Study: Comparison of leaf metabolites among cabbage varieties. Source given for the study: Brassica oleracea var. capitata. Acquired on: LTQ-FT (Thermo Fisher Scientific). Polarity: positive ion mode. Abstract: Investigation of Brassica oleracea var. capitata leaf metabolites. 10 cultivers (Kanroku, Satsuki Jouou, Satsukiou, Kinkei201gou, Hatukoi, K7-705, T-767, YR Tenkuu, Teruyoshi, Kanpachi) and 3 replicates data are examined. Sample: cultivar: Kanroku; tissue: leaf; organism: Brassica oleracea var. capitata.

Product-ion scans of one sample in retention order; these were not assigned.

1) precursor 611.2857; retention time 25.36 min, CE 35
up to 20%: 174.1413 / 195.0582 / 196.1581 / 236.1243 / 237.1974 / 365.2432 / 366.1993 / 367.2394 / 368.2156 / 369.2247 / 370.2200 / 436.2436 / 437.1837 / 438.2880 / 579.2988 / 593.2379
over 20%: 397.2385 / 398.2506 / 399.3298 / 448.2391 / 449.2422 / 450.2034 / 578.2289

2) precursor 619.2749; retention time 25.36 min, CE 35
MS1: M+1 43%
up to 20%: 287.1895
over 20%: 452.1693 / 575.1323 / 601.1808

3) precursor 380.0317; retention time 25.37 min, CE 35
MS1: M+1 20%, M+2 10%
over 20%: 311.9880

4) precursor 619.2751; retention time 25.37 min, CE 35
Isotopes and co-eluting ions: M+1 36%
up to 20%: 460.1865 / 495.9908
over 20%: 452.1902 / 575.1652 / 601.1904

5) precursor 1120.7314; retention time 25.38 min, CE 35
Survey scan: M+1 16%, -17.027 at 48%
up to 20%: 453.0696 / 481.1090 / 576.4294 / 602.3452 / 648.1794 / 705.5889 / 778.1028 / 785.0641 / 787.2062 / 798.7587 / 829.5428 / 862.5536 / 863.8129 / 879.1407 / 990.8008 / 994.1066 / 1002.7123 / 1008.6833 / 1010.7773 / 1018.2017 / 1048.7213 / 1049.4365 / 1102.4640 / 1103.8126
over 20%: 452.2143 / 575.4972 / 651.1899 / 783.5419 / 811.0792 / 868.5439 / 896.4880 / 989.9946 / 1007.6897 / 1093.8674

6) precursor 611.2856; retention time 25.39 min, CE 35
up to 20%: 195.1058 / 196.1318 / 236.1396 / 237.2263 / 365.2568 / 366.2941 / 367.2806 / 368.2474 / 369.1671 / 436.2084 / 437.1978 / 438.3158 / 579.2866 / 593.2983
over 20%: 397.2725 / 398.2439 / 399.3097 / 448.2275 / 449.2666 / 450.3371 / 578.2919

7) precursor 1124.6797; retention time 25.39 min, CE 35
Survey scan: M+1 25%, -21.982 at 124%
up to 20%: 994.6229 / 995.5999 / 1038.6315 / 1096.6755 / 1105.6377
over 20%: 1065.6929 / 1066.6577 / 1106.6099

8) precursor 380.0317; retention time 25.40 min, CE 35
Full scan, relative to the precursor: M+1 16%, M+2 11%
over 20%: 311.9622

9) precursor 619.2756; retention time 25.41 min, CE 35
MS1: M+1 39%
up to 20%: 460.3265
over 20%: 452.2157 / 575.1985 / 601.1337

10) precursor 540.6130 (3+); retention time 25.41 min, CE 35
up to 20%: 207.1563 / 209.1353 / 224.2609 / 232.1763 / 281.2765 / 285.3036 / 300.9489 / 309.0516 / 310.0085 / 318.7817 / 329.1763 / 340.0722 / 364.1750 / 366.3085 / 378.2953 / 391.1652 / 399.1960 / 411.2181 / 445.6271 / 485.1187 / 494.4824 / 496.2838 / 523.7020 / 526.4120 / 680.0128 / 1204.6801
over 20%: 371.9461 / 476.7388 / 736.2762

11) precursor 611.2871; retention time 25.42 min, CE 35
up to 20%: 195.1011 / 196.0445 / 236.1973 / 237.2423 / 365.2338 / 366.2285 / 367.2293 / 368.2463 / 369.2252 / 436.3281 / 437.1949 / 438.2443 / 579.3271 / 592.3132 / 593.3891
over 20%: 397.2535 / 398.2803 / 399.2939 / 448.2144 / 449.2000 / 450.2751 / 578.3345

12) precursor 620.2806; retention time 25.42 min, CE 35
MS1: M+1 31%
up to 20%: 452.3250 / 460.3472 / 461.3425
over 20%: 453.3500 / 575.1686 / 576.2502 / 602.0712

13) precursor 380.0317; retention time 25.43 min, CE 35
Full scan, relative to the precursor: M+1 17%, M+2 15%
over 20%: 311.9009

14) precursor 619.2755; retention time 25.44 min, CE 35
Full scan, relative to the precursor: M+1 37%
up to 20%: 460.2281
over 20%: 452.2233 / 575.1591 / 601.1383

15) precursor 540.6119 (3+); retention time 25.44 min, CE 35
up to 20%: 202.2832 / 243.1169 / 278.4046 / 285.2165 / 303.4459 / 313.1957 / 331.3574 / 346.9025 / 377.0554 / 393.1631 / 397.7180 / 422.1541 / 435.9276 / 489.7256 / 494.0591 / 494.8789 / 495.9925 / 497.4047 / 498.0762 / 522.4396 / 525.5866 / 737.1807
over 20%: 372.0360 / 736.3892

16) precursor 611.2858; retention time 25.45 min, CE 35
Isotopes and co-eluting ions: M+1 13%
up to 20%: 195.1225 / 196.1831 / 236.1194 / 237.1880 / 365.1964 / 366.2441 / 367.2717 / 368.3430 / 369.2844 / 399.2758 / 435.3561 / 436.3364 / 437.2050 / 579.3343 / 593.3195
over 20%: 397.2431 / 398.2548 / 448.2266 / 449.2048 / 450.2145 / 578.2820

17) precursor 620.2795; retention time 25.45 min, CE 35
up to 20%: 452.2382 / 461.2971
over 20%: 453.2496 / 575.4214 / 576.2944 / 602.0544

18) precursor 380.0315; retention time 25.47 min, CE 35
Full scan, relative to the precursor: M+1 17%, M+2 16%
over 20%: 311.9466

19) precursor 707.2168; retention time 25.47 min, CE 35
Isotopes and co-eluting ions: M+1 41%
up to 20%: 321.0497 / 351.0505 / 688.3743
over 20%: 207.0847 / 339.0192 / 369.0403

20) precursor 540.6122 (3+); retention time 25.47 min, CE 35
up to 20%: 263.2146 / 327.1179 / 336.0809 / 379.2261 / 380.3213 / 427.4381 / 437.9497 / 440.1443 / 467.6204 / 513.5267 / 527.3593
over 20%: 243.2998 / 372.0797 / 400.3083 / 455.3558 / 481.2800 / 508.2459 / 523.2006 / 736.4676 / 808.4247

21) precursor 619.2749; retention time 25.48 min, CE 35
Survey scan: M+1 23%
up to 20%: 460.1989 / 496.0667 / 556.9763
over 20%: 452.2222 / 575.1290 / 601.2084

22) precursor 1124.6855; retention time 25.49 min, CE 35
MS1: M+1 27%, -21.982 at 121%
up to 20%: 994.5931 / 995.7211 / 1037.6340 / 1038.6423 / 1095.6174 / 1096.6959
over 20%: 1065.6895 / 1066.6592 / 1105.6537 / 1106.6497

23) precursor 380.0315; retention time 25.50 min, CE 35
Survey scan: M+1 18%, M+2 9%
over 20%: 311.9516

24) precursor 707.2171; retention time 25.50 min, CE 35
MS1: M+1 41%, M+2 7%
up to 20%: 321.1723 / 351.1200 / 544.6573
over 20%: 207.1013 / 339.0374 / 369.0499

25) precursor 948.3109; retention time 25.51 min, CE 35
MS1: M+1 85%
up to 20%: 304.3097 / 438.4526 / 534.2697 / 561.4847 / 564.3953 / 592.6287 / 610.8530 / 638.5750 / 641.2936 / 653.5366 / 696.6249 / 747.5651 / 764.5231 / 768.7407 / 779.5161 / 782.6799 / 811.3281 / 832.6247 / 849.5516 / 868.2487 / 896.6973 / 911.2293 / 920.4525 / 930.3902
over 20%: 431.4366 / 668.1432 / 722.6721 / 749.5487 / 752.8188 / 767.1954 / 785.6070 / 786.5122 / 819.3135 / 827.2199 / 848.8848 / 926.1733

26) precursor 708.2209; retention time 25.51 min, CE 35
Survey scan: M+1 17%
up to 20%: 208.2278 / 321.3813 / 322.2377 / 351.1909 / 352.1477 / 545.3246 / 546.2675 / 549.1923 / 595.4450 / 609.2462 / 610.2404 / 652.3383 / 671.8984
over 20%: 207.1635 / 339.0250 / 340.1213 / 369.0230 / 370.0667

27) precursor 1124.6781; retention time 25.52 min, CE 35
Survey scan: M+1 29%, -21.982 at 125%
up to 20%: 994.5870 / 995.6177 / 1037.6405 / 1038.6796 / 1096.6614 / 1106.6425
over 20%: 1065.6681 / 1066.6445 / 1105.6809

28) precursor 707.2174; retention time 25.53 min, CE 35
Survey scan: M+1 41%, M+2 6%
up to 20%: 321.1727 / 350.9907
over 20%: 207.1129 / 339.1176 / 369.0620

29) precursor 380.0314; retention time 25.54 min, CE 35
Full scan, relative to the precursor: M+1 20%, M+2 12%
over 20%: 311.9553

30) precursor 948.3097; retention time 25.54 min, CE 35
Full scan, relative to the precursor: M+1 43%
up to 20%: 486.4969 / 599.3640 / 602.4985 / 606.1971 / 623.4547 / 670.3019 / 720.2776 / 736.9313 / 739.6265 / 777.6374 / 784.8203 / 886.6584 / 912.4980
over 20%: 294.0198 / 352.3560 / 394.7792 / 410.4796 / 464.3131 / 469.4166 / 474.2125 / 500.9950 / 592.1945 / 722.4377 / 749.5858 / 784.2191 / 786.3255 / 824.5342 / 857.5561 / 887.4047 / 903.1953 / 929.2071 / 929.9764 / 930.6121

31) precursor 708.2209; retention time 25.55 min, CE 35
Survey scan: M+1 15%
up to 20%: 208.0666 / 235.2181 / 301.2422 / 321.1024 / 322.1139 / 342.3743 / 351.0494 / 351.8674 / 545.3952 / 546.3069 / 595.5665 / 596.4807 / 609.6920 / 610.5502 / 689.5248 / 690.2573
over 20%: 207.1677 / 339.0241 / 340.0019 / 369.0619 / 370.1528

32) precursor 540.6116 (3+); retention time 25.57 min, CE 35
up to 20%: 188.9362 / 364.9996 / 412.8381 / 426.8070 / 440.3280 / 452.0834 / 918.5764
over 20%: 228.1223 / 242.8025 / 250.9789 / 334.9766 / 372.1492 / 447.1348 / 448.7798 / 461.1487 / 478.5549 / 485.4731 / 496.3038 / 507.3430 / 522.2390 / 529.0472 / 736.4799

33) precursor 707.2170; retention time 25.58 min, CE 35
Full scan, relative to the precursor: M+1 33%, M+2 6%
up to 20%: 321.1954 / 351.1112
over 20%: 207.1335 / 339.0828 / 369.0278

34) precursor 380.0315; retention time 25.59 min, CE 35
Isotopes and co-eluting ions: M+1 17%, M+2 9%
over 20%: 311.9484

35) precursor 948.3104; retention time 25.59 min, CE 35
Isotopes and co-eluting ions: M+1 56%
up to 20%: 308.2224 / 322.1682 / 467.0491 / 501.2935 / 592.8082 / 610.0132 / 635.4871 / 655.6207 / 682.6335 / 698.9695 / 785.6615 / 786.3820 / 814.4109 / 819.2689 / 852.6412 / 885.2197 / 897.3427 / 898.4293 / 929.1760
over 20%: 468.1926 / 512.2396 / 561.5074 / 704.2697 / 707.1046 / 720.2822 / 722.3579 / 733.6125 / 739.4004 / 749.4421 / 849.2489 / 881.9611 / 883.9343 / 886.7925 / 930.2672 / 930.8762

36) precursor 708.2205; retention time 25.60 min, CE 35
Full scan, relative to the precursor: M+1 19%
up to 20%: 208.0875 / 263.2866 / 276.9109 / 291.2122 / 321.9238 / 351.3844 / 352.3526 / 411.3411 / 498.9088 / 546.3911 / 595.6199 / 596.4742 / 609.9254 / 610.5701 / 653.2310 / 689.6788 / 690.4374
over 20%: 207.1988 / 339.1645 / 340.1071 / 369.0091 / 370.1454

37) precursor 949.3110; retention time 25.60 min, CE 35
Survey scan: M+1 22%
up to 20%: 366.3647 / 388.3077 / 389.3481 / 429.4420 / 444.3309 / 450.4710 / 486.4716 / 501.2538 / 539.8390 / 636.1716 / 644.6122 / 654.7358 / 666.3045 / 677.3495 / 723.1998 / 724.1835 / 725.5724 / 747.4954 / 750.4353 / 751.3962 / 765.3631 / 786.3640 / 817.6241 / 834.4169 / 883.2608 / 904.7525 / 912.3961 / 930.0070
over 20%: 592.4964 / 593.6453 / 722.4102 / 739.6773 / 740.5294 / 749.3190 / 787.1523 / 931.0297

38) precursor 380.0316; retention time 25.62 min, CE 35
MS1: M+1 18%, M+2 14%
over 20%: 311.9198

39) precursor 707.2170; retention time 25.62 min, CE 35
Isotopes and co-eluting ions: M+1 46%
up to 20%: 321.1178 / 350.9615
over 20%: 207.0914 / 339.0281 / 369.1321

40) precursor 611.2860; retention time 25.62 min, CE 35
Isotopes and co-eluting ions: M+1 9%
up to 20%: 195.1520 / 196.1556 / 236.2224 / 237.2846 / 365.2303 / 366.2866 / 367.2404 / 368.2618 / 369.2154 / 436.1623 / 437.1574 / 438.2757 / 577.7108 / 579.3964 / 592.2682 / 593.2585
over 20%: 397.3556 / 398.2798 / 399.2773 / 448.2007 / 449.1898 / 450.2785 / 578.3992
